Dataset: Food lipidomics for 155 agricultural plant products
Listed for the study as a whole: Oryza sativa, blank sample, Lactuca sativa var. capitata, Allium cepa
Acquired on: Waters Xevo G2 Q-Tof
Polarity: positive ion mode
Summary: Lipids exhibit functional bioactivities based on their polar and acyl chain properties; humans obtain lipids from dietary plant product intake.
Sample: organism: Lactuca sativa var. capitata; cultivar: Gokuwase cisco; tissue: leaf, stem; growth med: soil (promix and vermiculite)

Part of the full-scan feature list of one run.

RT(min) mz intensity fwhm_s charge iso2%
10.04 536.443 8.8e2 2 - -
10.04 188.960 8.9e2 5 - -
10.04 391.284 1.4e3 8 - -
10.04 167.035 4.6e2 1 - -
10.05 893.540 7.6e2 6 - -
10.05 690.515 5.2e2 2 - -
10.05 1147.872 4.2e2 3 - -
10.05 535.429 3.5e2 3 - -
10.06 1034.902 8.1e2 1 - -
10.06 188.957 6.6e2 3 - -
10.06 1149.879 4.4e2 2 - -
10.06 241.205 3.9e2 1 - -
10.06 552.418 3.3e2 3 - -
10.06 1061.999 3.0e2 2 - -
10.06 690.710 7.1e2 2 - -
10.06 858.798 5.3e2 2 - -
10.06 338.341 3.1e2 1 - -
10.07 536.434 1.2e3 8 - -
10.07 1101.035 3.6e2 2 - -
10.07 1427.973 4.1e2 3 1 62
10.07 183.150 3.5e2 3 - -
10.07 156.140 3.4e2 1 - -
10.07 911.843 5.9e2 4 1 -
10.07 892.526 5.8e2 3 - -
10.07 171.148 3.6e2 4 - -
10.08 1149.862 8.8e2 4 - -
10.08 241.201 5.2e2 1 - -
10.08 1147.886 4.5e2 2 - -
10.08 691.701 4.1e2 1 - -
10.08 895.529 3.6e2 1 - -
10.09 712.471 5.6e2 2 - -
10.09 429.372 3.4e2 3 - -
10.09 1150.868 5.6e2 5 - -
10.09 985.881 3.8e2 2 - -
10.09 425.803 3.8e2 2 - -
10.10 1061.010 8.8e2 3 - -
10.10 910.842 7.7e2 6 - -
10.10 894.535 3.6e2 6 - -
10.11 984.888 6.9e2 5 - -
10.11 690.501 6.2e2 4 - -
